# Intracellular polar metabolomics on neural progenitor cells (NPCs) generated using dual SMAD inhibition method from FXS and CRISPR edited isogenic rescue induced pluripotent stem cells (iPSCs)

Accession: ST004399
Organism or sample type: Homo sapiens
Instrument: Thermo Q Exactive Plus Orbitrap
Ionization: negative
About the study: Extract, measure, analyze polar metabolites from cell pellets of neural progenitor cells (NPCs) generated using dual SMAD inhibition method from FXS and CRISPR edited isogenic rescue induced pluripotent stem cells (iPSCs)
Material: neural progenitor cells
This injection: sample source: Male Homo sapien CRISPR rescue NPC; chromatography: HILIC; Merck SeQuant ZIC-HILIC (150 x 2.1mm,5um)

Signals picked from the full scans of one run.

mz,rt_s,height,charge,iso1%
155.946,481,1.4e5,-,-
212.075,481,1.3e5,-,-
139.006,481,1.2e5,-,-
134.096,481,1.1e5,-,-
226.048,481,1.0e5,-,-
94.991,481,9.3e4,-,-
236.004,481,9.3e4,-,-
91.029,482,7.7e5,-,-
171.067,482,6.9e5,-,-
122.035,482,6.9e5,-,-
136.050,482,6.5e5,-,-
105.045,482,5.2e5,-,-
190.035,482,5.0e5,-,-
189.077,482,3.6e5,-,-
187.062,482,3.1e5,-,-
173.045,482,2.9e5,-,-
99.019,482,2.5e5,-,-
185.082,482,2.0e5,-,-
382.550,482,1.9e5,-,-
216.051,482,1.8e5,-,-
347.026,482,1.8e5,1,13
239.140,482,1.8e5,-,-
265.148,482,1.5e5,-,-
156.029,482,1.3e5,-,-
152.995,482,1.1e5,-,-
211.073,482,1.1e5,-,-
144.029,482,1.1e5,-,-
103.998,482,1.1e5,-,-
283.030,482,1.0e5,-,-
192.066,482,9.4e4,-,-
231.098,482,2.8e5,1,6
353.073,482,1.3e5,-,-
120.055,484,7.5e5,-,-
175.061,484,4.9e5,-,-
202.072,484,4.6e5,-,-
206.030,484,4.2e5,-,-
190.073,484,2.9e5,-,-
146.071,484,2.6e5,-,-
119.024,484,2.3e5,-,-
199.061,484,2.0e5,-,-
183.066,484,2.0e5,-,-
156.066,484,2.0e5,-,-
126.018,484,1.3e5,-,-
234.008,484,1.2e5,-,-
169.050,484,1.1e5,-,-
249.088,484,1.1e5,-,-
204.088,484,1.1e5,-,-
397.004,484,1.0e5,-,-
95.060,484,1.0e5,-,-
72.016,484,9.1e4,-,-
238.108,484,9.0e4,-,-
319.027,484,4.2e5,1,10
325.125,485,4.6e5,1,13
123.901,485,3.4e5,-,-
134.040,485,3.0e5,-,-
72.992,485,2.2e5,-,-
242.991,485,1.3e5,-,-
319.078,485,4.2e5,1,8
73.028,486,7.3e5,-,-
175.030,486,6.6e5,-,-
200.056,486,3.8e5,-,-
132.037,486,2.3e5,-,-
257.078,486,2.2e5,-,-
134.017,486,1.2e5,-,-
79.956,486,1.2e5,-,-
282.029,486,9.6e4,-,-
313.113,487,3.1e5,1,11
121.028,488,5.5e5,-,-
470.061,488,2.2e5,1,18
337.089,488,1.9e5,-,-
363.074,488,2.6e5,1,24
352.089,488,1.2e5,-,-
240.051,489,1.7e5,-,-
126.002,489,1.4e5,-,-
161.008,489,1.3e5,-,-
139.003,489,1.2e5,-,-
97.180,489,1.1e5,-,-
221.066,489,1.0e5,-,-
86.031,489,1.0e5,-,-
81.033,489,9.0e4,-,-
522.088,489,1.0e5,1,21
87.044,491,5.4e5,-,-
330.980,491,2.6e5,-,-
102.018,491,1.8e5,-,-
343.076,491,1.5e5,-,-
170.081,491,1.2e5,-,-
153.066,491,1.0e5,-,-
165.018,492,9.1e5,1,15
96.976,492,8.1e5,-,-
118.040,492,7.6e5,-,-
175.014,492,7.5e5,-,-
91.029,492,6.7e5,-,-
122.035,492,6.0e5,-,-
175.007,492,3.8e5,-,-
144.056,492,3.7e5,-,-
159.067,492,3.6e5,-,-
134.041,492,3.4e5,-,-
367.052,492,2.9e5,1,22
150.066,492,2.8e5,-,-
300.040,492,2.4e5,-,-
107.043,492,2.0e5,-,-
108.038,492,1.9e5,-,-
375.037,492,1.6e5,1,13
151.039,492,1.6e5,-,-
157.086,492,1.4e5,-,-
160.051,492,1.4e5,-,-
133.039,492,1.3e5,-,-
89.012,492,1.2e5,-,-
366.040,492,1.1e5,-,-
393.013,492,1.0e5,1,16
190.050,492,9.4e4,-,-
234.098,492,8.9e4,-,-
82.028,493,6.7e5,-,-
146.058,493,5.6e5,-,-
358.047,493,5.6e5,-,-
101.071,493,3.9e5,-,-
185.041,493,1.6e5,-,-
179.082,493,1.4e5,-,-
210.077,493,1.3e5,-,-
232.061,493,1.2e5,-,-
313.100,493,1.1e5,-,-
78.958,493,1.1e5,-,-
391.033,493,8.9e4,-,-
167.043,495,5.3e5,-,-
365.036,495,5.2e5,-,-
838.135,495,3.3e5,-,-
373.039,495,2.3e5,1,36
224.056,495,1.3e5,-,-
375.003,495,1.3e5,1,13
73.568,495,9.4e4,-,-
234.991,495,5.6e5,1,9
94.028,496,9.7e5,-,-
168.014,496,2.1e5,-,-
157.013,496,1.9e5,-,-
205.061,496,1.9e5,-,-
379.069,496,1.4e5,1,11
278.999,496,1.4e5,-,-
84.044,496,1.4e5,-,-
145.078,496,1.3e5,-,-
81.033,496,1.3e5,-,-
175.098,498,5.6e5,-,-
175.002,498,4.6e5,-,-
209.030,498,2.3e5,-,-
171.138,498,1.5e5,-,-
332.063,498,1.3e5,-,-
122.060,498,1.3e5,-,-
385.063,498,1.2e5,-,-
171.067,499,8.7e5,-,-
130.040,499,8.1e5,-,-
120.055,499,7.7e5,-,-
91.029,499,7.5e5,-,-
105.045,499,6.4e5,-,-
134.035,499,6.2e5,-,-
160.051,499,3.9e5,-,-
134.041,499,3.1e5,-,-
196.061,499,2.5e5,-,-
226.073,499,1.8e5,-,-
199.061,499,1.8e5,-,-
240.088,499,1.6e5,-,-
251.105,499,1.4e5,-,-
169.050,499,1.2e5,-,-
97.039,499,1.2e5,-,-
267.100,499,1.1e5,-,-
269.116,499,1.1e5,-,-
371.083,499,1.1e5,-,-
113.034,501,5.3e5,-,-
466.124,501,3.0e5,1,18
137.023,501,1.5e5,-,-
167.034,501,1.3e5,-,-
175.050,501,1.2e5,-,-
144.037,501,1.0e5,-,-
190.050,501,9.1e4,-,-
175.039,502,4.0e5,-,-
91.029,502,3.8e5,-,-
196.053,502,2.1e5,-,-
517.141,502,1.8e5,1,25
117.054,502,1.7e5,-,-
134.055,502,1.2e5,-,-
177.066,502,9.3e4,-,-
487.179,502,4.0e5,1,20
353.073,502,1.3e5,-,-
193.035,503,3.4e5,-,-
74.992,503,3.4e5,-,-
163.049,503,3.0e5,-,-
103.002,503,1.7e5,-,-
94.983,503,1.5e5,-,-
473.163,503,1.3e5,-,-
254.067,503,1.1e5,-,-
270.062,503,1.1e5,-,-
242.067,503,9.0e4,-,-
197.092,503,8.8e4,-,-
412.032,504,3.3e5,1,14
144.066,505,9.5e5,-,-
154.946,505,4.6e5,-,-
471.105,505,2.9e5,1,15
364.089,505,2.7e5,1,6
192.087,505,1.4e5,-,-
377.085,505,1.2e5,-,-
356.976,505,1.2e5,-,-
174.954,505,1.0e5,-,-
178.050,505,1.0e5,-,-
251.071,505,2.1e5,-,-
431.091,505,1.1e5,-,-
406.903,505,9.5e4,-,-
530.173,505,8.9e4,-,-
122.035,506,9.6e5,-,-
171.067,506,8.5e5,-,-
130.040,506,8.3e5,-,-
90.008,506,8.2e5,-,-
231.062,506,8.0e5,1,14
170.045,506,7.9e5,-,-
105.045,506,6.3e5,-,-
186.078,506,6.2e5,-,-
93.008,506,5.6e5,-,-
160.051,506,3.8e5,-,-
187.062,506,3.6e5,-,-
214.073,506,3.2e5,-,-
190.073,506,3.2e5,-,-
173.046,506,3.1e5,-,-
210.077,506,2.7e5,-,-
200.056,506,2.7e5,-,-
225.089,506,2.5e5,-,-
228.089,506,2.3e5,-,-
134.051,506,2.2e5,-,-
99.019,506,2.2e5,-,-
95.024,506,2.1e5,-,-
185.082,506,2.0e5,-,-
94.976,506,1.7e5,-,-
158.071,506,1.6e5,-,-
230.104,506,1.5e5,-,-
223.073,506,1.5e5,-,-
243.099,506,1.4e5,-,-
212.075,506,1.4e5,-,-
179.034,506,1.3e5,-,-
241.084,506,1.3e5,-,-
126.018,506,1.2e5,-,-
255.100,506,1.2e5,-,-
242.104,506,1.1e5,-,-
212.057,506,1.1e5,-,-
252.100,506,1.0e5,-,-
265.083,506,9.1e4,-,-
189.052,506,9.0e4,-,-
657.112,506,1.5e5,1,36
558.155,506,9.7e4,-,-
302.100,506,9.4e4,-,-
635.142,508,4.7e5,-,-
173.957,508,1.3e5,-,-
136.039,508,1.1e5,-,-
306.126,508,9.2e4,-,-
104.034,509,7.6e5,-,-
134.052,509,3.1e5,-,-
170.996,509,2.1e5,-,-
232.924,509,1.3e5,-,-
135.970,509,1.2e5,-,-
344.023,509,9.8e4,-,-
304.061,509,2.3e5,-,-
338.067,509,2.2e5,-,-
306.131,509,1.6e5,-,-
306.246,509,1.6e5,-,-
361.118,509,1.1e5,-,-
354.061,509,1.0e5,-,-
391.094,509,8.8e4,-,-
134.035,510,4.6e5,-,-
150.066,510,4.3e5,-,-
159.067,510,3.9e5,-,-
175.062,510,3.6e5,-,-
107.043,510,3.4e5,-,-
82.040,510,3.2e5,-,-
305.045,510,1.9e5,-,-
164.046,510,1.7e5,-,-
228.098,510,1.3e5,-,-
288.066,511,8.7e5,1,10
152.534,512,9.1e5,-,-
243.044,512,8.2e5,1,11
77.968,512,4.7e5,-,-
254.078,512,3.4e5,1,12
162.066,512,3.4e5,-,-
76.519,512,3.1e5,-,-
129.540,512,1.9e5,-,-
261.055,512,1.7e5,-,-
344.032,512,1.7e5,-,-
210.088,512,1.5e5,-,-
111.055,512,1.3e5,-,-
361.996,512,9.3e4,-,-
613.161,512,9.9e5,1,26
382.100,512,3.3e5,-,-
328.046,512,2.1e5,-,-
651.107,512,9.8e4,-,-
550.129,512,9.6e4,-,-
295.093,512,9.4e4,-,-
328.058,513,7.3e5,1,11
160.006,513,1.6e5,-,-
132.041,513,1.6e5,-,-
366.043,513,1.5e5,-,-
136.039,513,1.2e5,-,-
267.093,513,1.0e5,-,-
262.087,514,1.1e5,-,-
498.103,514,9.6e4,-,-
96.976,515,8.8e5,-,-
174.030,515,3.0e5,-,-
177.033,515,2.6e5,-,-
459.086,515,1.1e5,-,-
195.077,515,1.0e5,-,-
636.145,515,1.2e5,-,-
134.041,516,3.2e5,-,-
96.983,516,2.4e5,-,-
264.109,516,1.0e5,-,-
153.997,516,9.8e4,-,-
337.078,516,2.4e5,1,22
475.099,516,1.1e5,1,39
78.958,518,9.2e5,-,-
136.050,518,7.6e5,-,-
92.024,518,7.2e5,-,-
71.012,518,6.7e5,-,-
107.024,518,4.3e5,-,-
78.965,518,3.8e5,-,-
521.133,518,1.7e5,1,19
139.050,518,1.7e5,-,-
72.008,518,1.6e5,-,-
350.073,518,1.1e5,-,-
168.027,519,7.4e5,-,-
173.965,519,5.3e5,-,-
186.025,519,3.9e5,-,-
315.081,519,3.0e5,1,10
70.028,519,1.5e5,-,-
97.181,519,1.5e5,-,-
205.159,519,1.4e5,-,-
315.069,519,1.2e5,-,-
244.065,519,1.1e5,-,-
468.129,519,2.9e5,1,20
489.143,519,9.1e4,-,-
177.040,520,1.9e5,-,-
138.018,520,1.6e5,-,-
343.076,520,1.5e5,1,9
84.044,520,9.5e4,-,-
147.042,522,4.0e5,-,-
96.992,522,3.3e5,-,-
116.045,522,3.3e5,-,-
371.071,522,9.8e4,1,15
329.112,523,5.3e5,-,-
146.052,523,3.6e5,-,-
134.041,523,3.3e5,-,-
132.037,523,2.4e5,-,-
116.006,523,1.6e5,-,-
246.063,523,1.1e5,-,-
351.094,523,9.5e4,1,11
71.012,525,6.4e5,-,-
115.022,525,3.1e5,-,-
196.022,525,1.8e5,-,-
113.043,525,1.8e5,-,-
299.112,525,1.4e5,-,-
243.075,525,1.1e5,-,-
174.051,526,4.7e5,-,-
143.107,526,2.9e5,-,-
138.979,526,9.4e4,-,-
228.064,526,5.9e5,1,2
91.029,527,9.7e5,-,-
121.051,527,9.7e5,-,-
136.050,527,7.6e5,-,-
130.040,527,5.4e5,-,-
82.040,527,5.0e5,-,-
174.065,527,3.2e5,-,-
99.019,527,3.0e5,-,-
548.191,527,2.9e5,-,-
174.060,527,2.3e5,-,-
138.066,527,2.1e5,-,-
119.024,527,1.9e5,-,-
133.059,527,1.3e5,-,-
146.054,527,1.3e5,-,-
226.048,527,1.0e5,-,-
306.052,528,9.8e4,-,-
160.060,529,5.1e5,-,-
167.034,529,1.8e5,-,-
136.948,529,1.7e5,-,-
98.973,529,1.5e5,-,-
123.992,529,1.4e5,-,-
131.081,529,1.4e5,-,-
278.046,529,1.0e5,-,-
97.181,529,9.0e4,-,-
290.034,530,8.5e5,1,10
120.065,530,5.7e5,-,-
427.125,530,1.6e5,-,-
103.998,530,1.2e5,-,-
185.111,530,1.1e5,-,-
128.932,530,9.8e4,-,-
117.054,530,9.3e4,-,-
164.035,530,8.9e4,-,-
300.049,532,4.8e5,1,13
179.034,532,1.4e5,-,-
137.071,532,1.1e5,-,-
133.045,532,1.0e5,-,-
207.066,532,1.0e5,-,-
169.050,532,8.9e4,-,-
162.040,533,8.2e5,-,-
91.029,533,7.3e5,-,-
122.035,533,7.0e5,-,-
174.049,533,5.4e5,-,-
150.066,533,4.2e5,-,-
108.019,533,3.3e5,-,-
134.041,533,2.8e5,-,-
